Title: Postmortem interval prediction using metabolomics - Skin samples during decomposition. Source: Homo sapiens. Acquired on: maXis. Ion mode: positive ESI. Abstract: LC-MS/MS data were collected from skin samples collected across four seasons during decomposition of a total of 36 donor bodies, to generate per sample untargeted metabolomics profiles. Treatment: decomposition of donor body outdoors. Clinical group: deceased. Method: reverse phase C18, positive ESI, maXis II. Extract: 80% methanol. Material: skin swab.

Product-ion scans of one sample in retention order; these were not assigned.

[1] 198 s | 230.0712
105.0335 <999>; 215.0152 <459>; 150.0661 <333>; 149.0641 <225>
212.1022 <199>; 178.9919 <191>; 230.0746 <159>; 197.0138 <151>
216.0206 <127>; 106.0369 <111>; 124.0920 <94>; 160.9739 <93>
207.0091 <75>; 198.0132 <74>; 225.0044 <72>; 196.9662 <62>
170.1500 <59>; 145.0061 <58>; 156.0979 <57>; 163.0340 <57>
175.0991 <54>; 181.0456 <54>; 106.0223 <51>; 181.0242 <50>
150.0350 <49>; 153.1291 <49>; 212.2058 <45>; 181.0019 <44>
215.9829 <44>; 213.1032 <40>; 144.9983 <32>; 216.1978 <32>
226.0712 <31>

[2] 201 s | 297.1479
297.1449 <999>; 279.1300 <619>; 237.0954 <388>; 211.0773 <300>
99.0794 <245>; 223.0726 <228>; 197.0681 <193>; 280.1454 <189>
251.1426 <162>; 233.1276 <160>; 232.0929 <155>; 165.0728 <144>
225.0882 <141>; 115.0380 <137>; 213.0920 <132>; 270.0958 <129>
111.0466 <115>; 248.9510 <111>; 199.0766 <108>; 220.1204 <108>
236.9293 <108>; 152.0966 <102>; 236.2009 <102>; 246.1116 <102>
211.1053 <101>; 279.2020 <101>; 253.1756 <99>; 227.1138 <96>
235.2230 <96>; 278.1418 <94>; 281.1407 <92>; 198.0740 <90>
232.1664 <90>; 239.1530 <90>; 249.0886 <90>; 251.1171 <90>

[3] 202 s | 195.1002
195.0975 <999>; 136.1172 <89>; 159.0763 <77>; 125.0602 <72>
177.0881 <71>; 125.1022 <69>; 133.0709 <67>; 153.1083 <64>
135.1098 <60>; 138.1359 <55>; 135.0901 <52>; 177.1085 <48>
107.0871 <29>; 89.0777 <22>

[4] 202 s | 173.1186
173.1210 <999>; 109.1029 <258>; 156.1426 <200>; 162.0137 <188>
155.1045 <180>; 113.0704 <148>; 113.0569 <125>; 159.9387 <87>

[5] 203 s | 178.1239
178.1266 <999>; 122.0972 <290>; 105.0745 <143>; 137.1032 <71>
91.0529 <67>; 149.9834 <56>; 122.0631 <22>

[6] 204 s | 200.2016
200.2053 <999>; 155.1100 <383>; 137.0979 <244>; 183.1005 <171>
119.0911 <91>; 95.0842 <89>; 165.0872 <89>; 155.0843 <87>
167.0408 <86>; 128.9474 <85>; 131.1341 <82>; 182.1345 <79>
114.1253 <76>; 137.0068 <70>; 95.0974 <68>; 135.1051 <60>
131.0997 <58>; 119.0718 <50>; 152.1228 <44>; 170.8332 <32>
187.8138 <14>

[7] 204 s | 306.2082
306.2106 <999>; 269.2231 <284>; 288.1543 <211>; 291.2030 <198>
209.1699 <166>; 233.0967 <162>; 103.1266 <153>; 261.1956 <153>
105.0706 <146>; 105.0659 <144>; 124.9994 <144>; 304.1306 <142>
180.1408 <140>; 287.1676 <135>; 175.0649 <129>; 188.1391 <124>
233.0655 <124>; 287.2025 <124>; 274.1995 <120>; 289.2173 <120>
304.1729 <115>; 125.1105 <113>; 275.0627 <113>; 279.0345 <111>
100.1068 <109>; 220.0678 <109>; 253.1051 <109>; 288.2029 <109>
168.0824 <107>; 215.1302 <104>; 155.1105 <102>; 303.1671 <102>
241.0555 <100>; 261.1378 <100>; 191.0499 <98>; 260.1892 <98>

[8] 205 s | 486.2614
269.1452 <999>; 308.2021 <994>; 354.2060 <937>; 261.1104 <709>
484.2824 <631>; 422.1862 <580>; 159.0780 <564>; 289.0959 <564>
200.2045 <559>; 233.0638 <559>; 249.0734 <549>; 268.1544 <492>
185.0523 <487>; 237.1135 <476>; 309.1919 <471>; 271.0913 <466>
277.1014 <466>; 484.3370 <461>; 251.1426 <456>; 262.1661 <445>
275.1821 <440>; 233.1453 <419>; 263.1841 <399>; 133.0932 <393>
251.0203 <378>; 247.0775 <357>; 483.2130 <357>; 277.1377 <352>
455.2232 <352>; 258.2289 <337>; 121.0706 <331>; 208.1369 <331>
470.2747 <331>; 230.1701 <326>; 238.1251 <326>; 354.1711 <326>

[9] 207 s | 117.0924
117.0915 <999>; 90.0657 <141>; 89.0633 <103>; 87.0486 <99>
101.0659 <97>; 75.0401 <78>

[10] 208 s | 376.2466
376.2454 <999>; 163.1200 <110>; 161.0773 <109>; 142.0866 <107>
321.1482 <102>; 233.1588 <100>; 193.0507 <99>; 230.1691 <99>
297.1703 <97>; 306.9451 <94>; 372.1084 <94>; 228.1140 <88>
234.1888 <88>; 302.2001 <87>; 165.1121 <85>; 181.0071 <85>
193.0922 <85>; 374.2439 <85>; 163.0149 <82>; 280.1323 <82>
321.0922 <81>; 322.1664 <81>; 103.1182 <79>; 155.0762 <79>
170.1212 <78>; 358.2680 <78>; 149.0633 <76>; 160.1117 <76>
186.1477 <76>; 201.1435 <76>; 260.1720 <76>; 332.2055 <76>
339.2101 <76>; 323.2112 <75>; 257.1639 <73>; 330.1995 <73>

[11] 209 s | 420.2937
420.2913 <999>; 233.0798 <290>; 229.1475 <288>; 402.2837 <157>
247.0997 <120>; 304.1765 <109>; 109.1057 <101>; 306.1974 <101>
213.1171 <96>; 249.1398 <95>; 289.1483 <90>; 418.2654 <88>
220.1599 <86>; 400.2638 <86>; 239.0881 <82>; 196.1331 <80>
384.2877 <76>; 418.2967 <76>; 257.1437 <75>; 163.0772 <74>
312.9780 <74>; 161.0612 <72>; 189.0273 <72>; 246.1117 <72>
169.0825 <69>; 232.1584 <69>; 223.0608 <68>; 417.0993 <68>
256.1948 <67>; 285.1828 <67>; 409.7440 <67>; 386.1771 <65>
215.1071 <64>; 349.2414 <64>; 238.1106 <62>; 206.1586 <61>

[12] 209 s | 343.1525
163.0750 <999>; 164.0722 <309>; 324.1845 <164>; 307.1940 <153>
106.0379 <146>; 341.2380 <143>; 172.1389 <135>; 272.2097 <129>
341.1957 <125>; 325.2417 <116>; 105.0293 <113>; 99.0514 <111>
323.2347 <109>; 86.0964 <105>; 116.0534 <105>; 210.1577 <98>
266.1437 <98>; 227.1447 <94>; 129.0683 <93>; 325.1940 <92>
140.1165 <86>; 152.0952 <86>; 93.0759 <84>; 234.1136 <82>
91.0597 <81>; 237.0992 <81>; 263.1645 <81>; 301.1933 <81>
324.1458 <78>; 249.1273 <77>; 325.1256 <76>; 163.0331 <72>
327.2325 <72>; 130.1214 <71>; 169.1333 <71>; 283.0099 <71>

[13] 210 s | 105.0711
105.0723 <999>; 103.0557 <170>

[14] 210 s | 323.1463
323.1471 <999>; 305.1962 <120>; 306.2112 <114>; 181.1144 <72>
305.2263 <67>; 307.1815 <67>; 97.1007 <63>; 180.0867 <59>
321.2399 <59>; 260.1614 <58>; 149.0606 <57>; 188.0982 <55>
248.1613 <55>; 288.1818 <54>; 166.0914 <53>; 230.1279 <52>
166.1551 <51>; 207.0106 <51>; 257.2204 <50>; 154.1487 <49>
150.0867 <49>; 249.1258 <49>; 93.0591 <47>; 227.0770 <47>
227.1736 <47>; 216.1419 <46>; 316.9883 <46>; 179.1143 <45>
287.1368 <45>; 107.0837 <44>; 260.1933 <44>; 103.0422 <43>
177.1550 <43>; 292.1288 <43>; 167.0777 <42>; 153.1143 <40>

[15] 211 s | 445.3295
233.0816 <999>; 445.3299 <389>; 385.3038 <256>; 234.0834 <238>
443.2985 <110>; 443.2582 <83>; 385.2628 <57>; 443.2180 <53>
244.1319 <51>; 271.2092 <49>; 287.2311 <48>; 426.2928 <46>
428.2545 <46>; 233.0051 <45>; 410.2620 <45>; 381.3082 <45>
427.3106 <42>; 155.0407 <41>; 425.2103 <41>; 184.1300 <40>
171.1299 <40>; 263.1404 <40>; 386.3154 <40>; 383.2703 <39>
392.2405 <39>; 103.0390 <38>; 296.2309 <38>; 258.1658 <37>
312.2173 <37>; 271.1196 <35>; 242.2012 <35>; 266.2089 <35>
270.1909 <35>; 391.1936 <35>; 201.1714 <34>; 199.1408 <34>

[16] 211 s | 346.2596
344.2443 <999>; 344.2071 <515>; 188.1290 <244>; 172.1311 <198>
184.1405 <178>; 293.2141 <171>; 196.1415 <170>; 210.1472 <168>
202.1487 <163>; 328.2533 <160>; 164.0768 <151>; 215.1375 <148>
214.1357 <137>; 327.2366 <123>; 158.1130 <120>; 98.0593 <118>
197.1046 <116>; 260.1437 <111>; 173.1172 <108>; 189.1224 <107>
237.1416 <106>; 113.0972 <104>; 311.1876 <103>; 175.1134 <101>
328.2134 <101>; 112.0865 <100>; 292.2291 <100>; 95.0886 <98>
211.1222 <98>; 216.1220 <96>; 175.1301 <94>; 119.0792 <93>
245.1848 <93>; 174.1155 <91>; 169.0236 <88>; 299.1973 <88>

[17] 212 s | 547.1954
337.1076 <999>; 338.1115 <167>; 233.0788 <130>; 133.0852 <68>
177.1135 <62>; 544.2647 <35>; 335.1969 <34>; 337.0208 <34>
259.2136 <31>; 221.1264 <30>

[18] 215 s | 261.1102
215.1300 <999>; 169.1258 <514>; 150.1128 <480>; 259.2000 <455>
109.1032 <416>; 115.1029 <372>; 191.0565 <352>; 225.1635 <333>
90.9773 <323>; 133.1052 <313>; 217.1810 <308>; 243.1539 <303>
188.9835 <279>; 121.0895 <255>; 182.1835 <255>; 124.9750 <250>
169.1050 <245>; 201.1802 <230>; 200.1976 <225>; 225.0416 <225>
259.1660 <220>; 191.0193 <215>; 246.8345 <206>; 173.1217 <176>
238.1458 <132>; 189.9135 <122>; 155.1059 <73>; 110.8977 <59>

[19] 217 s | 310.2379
310.2336 <999>; 292.2248 <465>; 293.2213 <258>; 291.1920 <235>
191.1452 <217>; 275.1933 <162>; 161.1025 <138>; 247.2107 <136>
130.0470 <132>; 308.2101 <132>; 95.0807 <129>; 147.1179 <127>
220.1336 <127>; 148.1162 <125>; 98.0356 <123>; 245.1942 <123>
187.1047 <121>; 139.1029 <120>; 206.0939 <118>; 111.0477 <114>
100.1109 <112>; 169.1151 <112>; 214.9969 <112>; 229.1795 <110>
296.1079 <107>; 228.1416 <103>; 283.2592 <101>; 295.1697 <101>
181.1156 <99>; 175.1127 <97>; 242.0818 <97>; 200.1036 <96>
264.2144 <96>; 179.1820 <94>; 225.1090 <92>; 231.0788 <92>

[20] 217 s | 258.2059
258.2030 <999>; 241.1936 <388>; 240.1720 <234>; 169.1779 <213>
185.0836 <208>; 144.0989 <202>; 240.1227 <190>; 240.2034 <169>
86.0884 <163>; 204.1269 <157>; 147.1160 <148>; 242.1688 <148>
189.0989 <139>; 107.0456 <125>; 135.0724 <125>; 241.2293 <122>
221.1230 <116>; 186.1053 <110>; 193.1205 <101>; 223.1756 <98>
167.1151 <95>; 251.9873 <89>; 214.2182 <80>; 144.0446 <71>
142.1285 <65>; 242.2006 <59>; 256.2612 <39>

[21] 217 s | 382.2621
382.2582 <999>; 380.2579 <378>; 380.3004 <293>; 347.1926 <252>
365.2476 <228>; 363.2589 <226>; 267.1694 <201>; 290.1911 <201>
290.2206 <179>; 380.2219 <171>; 201.0376 <169>; 129.0736 <144>
347.2421 <142>; 242.1589 <140>; 84.0853 <138>; 294.1708 <138>
357.1823 <138>; 85.0937 <132>; 306.2290 <132>; 365.2057 <128>
215.1409 <126>; 240.1508 <126>; 286.1107 <120>; 345.2538 <120>
366.1888 <120>; 191.0776 <118>; 228.1255 <116>; 291.1830 <116>
168.1475 <110>; 234.1738 <108>; 190.1215 <106>; 269.1380 <106>
291.2158 <106>; 161.0976 <104>; 251.1250 <104>; 254.1738 <104>

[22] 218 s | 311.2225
309.1732 <999>; 293.2169 <991>; 309.2570 <911>; 294.2239 <848>
275.1977 <824>; 274.1799 <753>; 275.2180 <745>; 292.2043 <705>
291.2015 <642>; 217.1606 <634>; 292.2278 <634>; 168.1122 <618>
288.1349 <611>; 123.1153 <603>; 277.0888 <571>; 274.0821 <563>
97.1011 <555>; 213.0365 <547>; 197.1464 <539>; 295.1804 <531>
162.1169 <515>; 177.0797 <515>; 182.1236 <515>; 195.0879 <515>
257.1993 <515>; 240.1971 <500>; 241.1290 <484>; 277.2104 <484>
227.0594 <468>; 203.0984 <452>; 237.2265 <452>; 149.1277 <436>
273.1216 <436>; 290.2237 <436>; 133.0843 <428>; 173.0947 <428>

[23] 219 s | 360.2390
174.1497 <999>; 163.0777 <415>; 311.2229 <126>; 246.1369 <120>
132.1047 <113>; 105.0331 <108>; 246.1755 <102>; 175.1575 <101>
170.1563 <100>; 216.1640 <98>; 343.2590 <74>; 300.2736 <73>
216.1435 <68>; 178.1333 <66>; 221.1037 <66>; 126.0998 <64>
171.0886 <62>; 238.1487 <62>; 170.1198 <60>; 145.0871 <59>
268.2046 <58>; 220.1384 <57>; 233.0861 <57>; 248.1190 <57>
340.2214 <57>; 176.1617 <56>; 304.2253 <55>; 145.1219 <54>
300.2295 <54>; 342.2536 <54>; 111.0808 <53>; 186.1531 <53>
256.1546 <53>; 133.1029 <52>; 223.1455 <52>; 341.2513 <52>

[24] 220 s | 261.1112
261.1128 <999>; 200.1925 <64>; 223.1970 <63>; 173.1334 <62>
208.0981 <62>; 214.2175 <55>; 153.0692 <54>; 184.1826 <53>
86.0946 <48>; 162.1240 <47>; 243.1525 <46>; 200.2087 <45>
172.0829 <44>; 95.0838 <43>; 208.1977 <43>; 242.2007 <42>
167.1316 <37>; 123.0578 <32>; 144.0969 <19>

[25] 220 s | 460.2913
184.1338 <999>; 460.2921 <576>; 256.1548 <396>; 458.2345 <250>
281.1557 <187>; 458.3146 <148>; 211.0756 <145>; 233.0762 <143>
282.1692 <130>; 257.1609 <118>; 329.1969 <98>; 458.2744 <82>
328.1894 <81>; 299.2178 <78>; 267.1537 <72>; 147.0820 <66>
316.1551 <64>; 244.1633 <63>; 270.1832 <60>; 374.1682 <58>
169.0761 <56>; 149.0554 <55>; 151.0780 <52>; 200.1979 <52>
430.3101 <52>; 442.2800 <52>; 98.1046 <50>; 441.2347 <50>
444.2040 <50>; 242.1215 <50>; 241.1922 <49>; 272.2002 <49>
327.1702 <49>; 282.2125 <48>; 414.3003 <48>; 99.0803 <48>

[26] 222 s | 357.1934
355.2615 <999>; 172.1297 <988>; 166.1484 <620>; 340.2567 <609>
320.2380 <569>; 227.1057 <558>; 339.1005 <552>; 209.1222 <519>
342.2674 <458>; 246.1709 <447>; 139.1148 <435>; 214.1219 <413>
195.1377 <391>; 193.0957 <385>; 163.0729 <380>; 168.1337 <380>
270.1303 <374>; 86.0963 <363>; 173.1435 <363>; 211.1393 <363>
173.0960 <357>; 214.1464 <357>; 250.0970 <357>; 113.0304 <352>
286.2769 <346>; 186.1417 <340>; 254.1713 <335>; 337.1709 <335>
113.0553 <318>; 159.0460 <318>; 238.1515 <318>; 244.1541 <318>
116.0702 <313>; 156.1412 <313>; 207.1213 <313>; 282.9827 <313>

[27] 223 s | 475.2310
249.1085 <999>; 233.0708 <123>; 250.1196 <82>; 324.1810 <81>
458.2726 <76>; 301.0931 <75>; 270.1709 <71>; 472.3343 <70>
472.3002 <68>; 475.2332 <65>; 250.0964 <63>; 265.1501 <60>
473.2722 <56>; 158.0902 <55>; 197.1252 <54>; 263.1327 <53>
96.0897 <53>; 249.1490 <53>; 240.1496 <50>; 336.1783 <50>
421.2694 <50>; 145.0891 <47>; 166.0568 <47>; 185.0130 <47>
275.2041 <47>; 179.1149 <47>; 184.0845 <46>; 308.1115 <45>
228.1539 <44>; 242.1272 <44>; 256.1284 <44>; 229.0762 <43>
267.1585 <43>; 348.1014 <43>; 170.0863 <42>; 209.1044 <42>

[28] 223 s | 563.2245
337.1054 <999>; 338.1190 <358>; 249.1097 <283>; 365.1224 <97>
250.1140 <82>; 351.2144 <80>; 337.2046 <77>; 351.1817 <62>
561.3375 <62>; 510.2574 <57>; 561.2529 <57>; 243.0822 <48>
107.0414 <47>; 335.1810 <46>; 355.2392 <46>; 337.1699 <46>
339.1226 <44>; 180.1278 <43>; 266.0436 <43>; 215.1299 <42>
525.2994 <42>; 287.1320 <41>; 261.1793 <40>; 149.0610 <38>
560.2605 <38>; 288.1977 <37>; 335.1460 <37>; 338.0577 <37>
367.2566 <37>; 234.0458 <36>; 337.0024 <36>; 189.0931 <35>
229.1923 <35>; 532.2737 <35>; 561.3801 <35>; 314.1971 <35>

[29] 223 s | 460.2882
184.1317 <999>; 458.2308 <879>; 233.0798 <604>; 280.1675 <585>
249.1128 <536>; 326.1718 <180>; 441.3311 <168>; 311.2228 <140>
256.1563 <131>; 281.1660 <128>; 458.2839 <120>; 185.1398 <90>
442.2837 <89>; 234.0805 <87>; 173.1279 <85>; 396.2260 <82>
290.1847 <80>; 265.1577 <72>; 181.1290 <70>; 250.1078 <70>
283.1819 <67>; 116.0779 <67>; 250.1264 <58>; 239.1435 <57>
256.1335 <55>; 262.1500 <54>; 258.1729 <53>; 327.1879 <52>
295.2259 <51>; 293.2107 <49>; 344.1837 <49>; 147.0595 <48>
148.0070 <48>; 203.1060 <48>; 163.0822 <48>; 255.2138 <48>

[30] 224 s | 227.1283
227.1308 <999>; 149.0654 <469>; 163.1089 <409>; 203.9802 <240>
111.0807 <229>; 211.1009 <224>; 86.0290 <215>; 198.1149 <196>
173.1327 <179>; 166.1200 <160>; 105.0315 <157>; 151.0684 <157>
181.1091 <155>; 163.0667 <152>; 182.1359 <149>; 135.1198 <146>
173.0928 <146>; 183.1017 <144>; 102.0583 <141>; 193.1023 <124>
191.1091 <91>; 191.1467 <91>; 208.1373 <75>; 209.0907 <47>

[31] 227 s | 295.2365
295.2339 <999>; 277.2193 <182>; 278.2158 <179>; 278.1859 <171>
293.2235 <169>; 279.1448 <168>; 276.1952 <119>; 209.1180 <116>
293.1761 <116>; 222.1390 <113>; 196.1436 <98>; 165.1326 <90>
247.2154 <88>; 170.1203 <87>; 225.1273 <87>; 225.1619 <87>
276.2478 <84>; 191.1067 <82>; 207.1514 <82>; 275.1538 <82>
119.0926 <80>; 289.1016 <80>; 233.1746 <77>; 255.0727 <76>
271.0887 <75>; 149.0958 <70>; 187.1037 <69>; 189.1133 <69>
277.1419 <69>; 182.1534 <66>; 260.2011 <64>; 183.1526 <63>
227.1763 <63>; 234.2070 <63>; 275.1972 <63>; 193.1318 <62>

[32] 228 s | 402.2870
384.2530 <999>; 277.2167 <939>; 384.2859 <636>; 402.2837 <629>
400.3002 <548>; 385.2710 <437>; 295.2265 <414>; 366.2625 <400>
366.2342 <387>; 274.1566 <269>; 254.1778 <262>; 118.0552 <259>
283.1611 <252>; 237.0952 <249>; 265.1441 <249>; 116.0645 <246>
175.1316 <246>; 320.1823 <242>; 367.2369 <242>; 214.1757 <235>
164.1242 <229>; 241.2058 <229>; 110.1048 <225>; 284.2068 <225>
290.2122 <219>; 114.0439 <215>; 136.0723 <215>; 165.0945 <215>
189.1120 <215>; 187.1380 <209>; 382.2501 <209>; 385.2241 <205>
282.2054 <202>; 384.1580 <202>; 191.1118 <198>; 312.1223 <198>

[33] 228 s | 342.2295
163.0775 <999>; 340.2175 <158>; 104.0688 <146>; 105.0328 <133>
261.1902 <96>; 249.1498 <89>; 272.1637 <87>; 214.1758 <82>
184.1407 <80>; 340.1095 <76>; 306.1241 <72>; 204.1333 <71>
194.0781 <68>; 203.1403 <68>; 306.2223 <68>; 106.0389 <67>
109.0727 <67>; 97.0240 <65>; 170.1546 <63>; 208.1309 <63>
260.1265 <63>; 125.0601 <60>; 273.1754 <60>; 325.1811 <60>
189.0729 <60>; 218.1439 <60>; 255.1603 <60>; 107.0888 <59>
174.1242 <59>; 240.0880 <59>; 280.2451 <58>; 255.1279 <57>
237.0816 <55>; 257.1941 <55>; 324.1857 <55>; 99.0792 <54>

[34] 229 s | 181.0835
181.0811 <999>; 135.0906 <166>; 175.9970 <129>; 105.0332 <118>
153.0893 <110>

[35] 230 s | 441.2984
233.0759 <999>; 441.2970 <742>; 255.2001 <514>; 439.2036 <439>
439.3230 <419>; 175.1175 <403>; 238.1790 <388>; 282.2113 <367>
439.2368 <331>; 251.1021 <319>; 296.1424 <313>; 439.2706 <311>
397.2961 <306>; 423.2394 <300>; 116.0669 <290>; 253.1474 <288>
421.2866 <282>; 439.1689 <272>; 119.0837 <257>; 158.0849 <252>
177.1292 <249>; 285.1002 <249>; 270.1646 <247>; 384.2289 <236>
172.0880 <213>; 409.2630 <213>; 351.1972 <211>; 98.0938 <200>
325.2285 <200>; 190.0873 <198>; 424.2705 <198>; 424.2862 <198>
168.1060 <195>; 251.1357 <195>; 277.2071 <190>; 184.1351 <187>

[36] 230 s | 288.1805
288.1799 <999>; 113.0941 <44>; 263.0981 <39>; 270.1453 <37>
222.1515 <36>; 141.0941 <36>; 91.0606 <35>; 129.0441 <35>
205.1219 <34>; 93.0698 <32>; 159.0453 <32>; 120.0508 <31>
100.0697 <30>; 160.0953 <30>; 136.0857 <29>; 235.1584 <28>
158.1259 <28>; 224.1119 <28>; 269.2588 <28>; 272.1974 <28>
286.2387 <28>; 128.1454 <27>; 131.0565 <26>; 196.2042 <26>
198.1854 <26>; 260.1441 <26>; 86.9551 <25>; 185.0933 <24>
205.1499 <24>; 227.1548 <24>; 216.0670 <24>; 241.1236 <24>
270.2047 <24>; 130.0776 <23>; 268.2015 <23>; 184.1722 <22>

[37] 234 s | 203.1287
203.1322 <999>; 125.0932 <131>; 189.0079 <123>; 97.0950 <113>
156.0820 <109>; 107.0875 <105>; 153.0872 <93>; 159.0917 <85>
158.0125 <83>; 132.0869 <57>

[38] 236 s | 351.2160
351.2116 <999>; 316.1756 <408>; 349.1884 <332>; 334.2074 <211>
349.1487 <170>; 335.2196 <143>; 349.2476 <130>; 217.1697 <113>
261.1745 <113>; 251.1599 <110>; 288.1931 <104>; 177.1174 <101>
291.1078 <101>; 193.0851 <100>; 317.0620 <100>; 163.0380 <98>
164.1574 <98>; 204.1014 <98>; 209.1948 <95>; 174.1310 <94>
319.9177 <94>; 290.1805 <93>; 306.0681 <93>; 277.1574 <90>
332.2457 <90>; 163.1281 <88>; 252.1317 <88>; 300.2018 <87>
165.0915 <85>; 222.1349 <85>; 264.2108 <84>; 127.0656 <81>
175.1199 <81>; 195.1110 <81>; 231.1664 <81>; 263.2119 <81>

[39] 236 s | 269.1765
269.1784 <999>; 149.1293 <256>; 252.1694 <199>; 221.1690 <173>
220.1891 <146>; 101.0647 <142>; 233.1512 <140>; 251.2060 <134>
195.1294 <132>; 251.1690 <130>; 111.0830 <128>; 250.1354 <126>
250.1883 <126>; 229.1912 <122>; 118.0919 <118>; 125.0654 <112>
159.1105 <112>; 162.9884 <108>; 104.0425 <106>; 200.1488 <106>
147.1120 <104>; 135.0843 <102>; 252.1377 <102>; 197.0573 <93>
267.1661 <93>; 209.0959 <85>; 222.1498 <81>; 211.2037 <77>
266.1740 <77>; 267.2048 <77>; 179.1735 <69>; 267.1400 <65>
95.0620 <57>; 149.0549 <57>; 244.2101 <41>; 175.8185 <37>

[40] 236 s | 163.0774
163.0773 <999>; 105.0359 <419>
